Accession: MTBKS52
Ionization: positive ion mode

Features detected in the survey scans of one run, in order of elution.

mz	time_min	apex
425.774	18.61	3.0e0
406.798	18.61	3.0e0
112.954	18.62	8.1e0
595.685	18.62	3.0e0
114.077	18.63	1.0e1
163.934	18.63	8.1e0
101.043	18.63	6.8e0
548.692	18.63	2.0e0
118.942	18.64	3.5e1
140.957	18.64	6.1e0
116.950	18.64	5.1e0
298.070	18.65	2.0e0
105.948	18.66	4.3e0
135.947	18.67	2.4e1
131.930	18.67	7.1e0
171.991	18.68	3.0e0
103.971	18.68	2.0e0
139.971	18.69	1.9e1
249.082	18.69	2.0e0
117.936	18.70	3.7e1
146.938	18.70	2.0e1
149.046	18.70	1.2e1
293.843	18.70	5.1e0
153.963	18.70	4.3e0
186.964	18.70	2.1e1
105.956	18.73	7.1e0
101.970	18.73	5.5e0
165.055	18.73	2.0e0
128.967	18.74	2.7e1
281.071	18.74	7.1e0
109.965	18.74	2.0e0
107.947	18.75	1.7e1
146.948	18.76	2.3e1
135.950	18.76	3.8e1
149.961	18.76	7.6e0
133.959	18.76	6.1e0
145.941	18.79	3.7e1
100.938	18.81	1.0e1
114.076	18.81	9.1e0
154.973	18.83	7.6e0
161.952	18.83	4.1e0
114.972	18.84	1.4e1
139.036	18.84	9.6e0
143.965	18.85	3.4e1
281.068	18.86	6.1e0
100.928	18.87	1.0e1
195.928	18.87	6.1e0
101.044	18.87	7.1e0
170.919	18.88	4.1e0
128.948	18.89	3.1e1
130.970	18.91	3.8e1
144.961	18.91	7.1e0
102.084	18.91	4.1e0
163.094	18.92	7.0e0
159.979	18.92	1.1e1
182.971	18.92	1.1e1
101.049	18.92	4.1e0
564.671	18.92	2.0e0
137.959	18.94	2.0e0
111.029	18.95	1.5e1
110.964	18.95	2.0e0
186.959	18.96	1.5e1
112.963	18.96	7.1e0
101.942	18.97	5.1e0
129.953	18.97	4.4e0
200.999	18.97	3.0e0
480.718	18.97	3.0e0
145.936	18.98	3.6e1
258.890	18.98	2.4e1
159.973	18.98	1.8e1
184.987	18.98	5.1e0
114.967	18.99	1.1e1
131.932	18.99	6.1e0
102.095	19.00	6.8e0
185.033	19.00	5.2e0
136.946	19.00	5.1e0
145.941	19.01	4.5e1
139.969	19.01	1.9e1
146.943	19.02	1.9e1
210.950	19.02	4.5e0
133.950	19.03	5.1e0
100.930	19.03	1.0e1
179.071	19.03	6.1e0
111.960	19.03	3.0e0
130.969	19.05	3.0e1
118.947	19.06	5.4e1
130.973	19.06	3.7e1
262.881	19.07	7.7e0
112.959	19.07	5.7e0
108.962	19.07	3.0e0
158.972	19.08	6.8e1
128.953	19.08	3.4e1
111.032	19.08	8.8e0
118.944	19.09	4.3e1
102.086	19.09	6.8e0
137.962	19.09	4.1e0
271.874	19.09	3.0e0
145.951	19.10	3.4e1
102.105	19.12	4.1e0
145.930	19.14	2.6e1
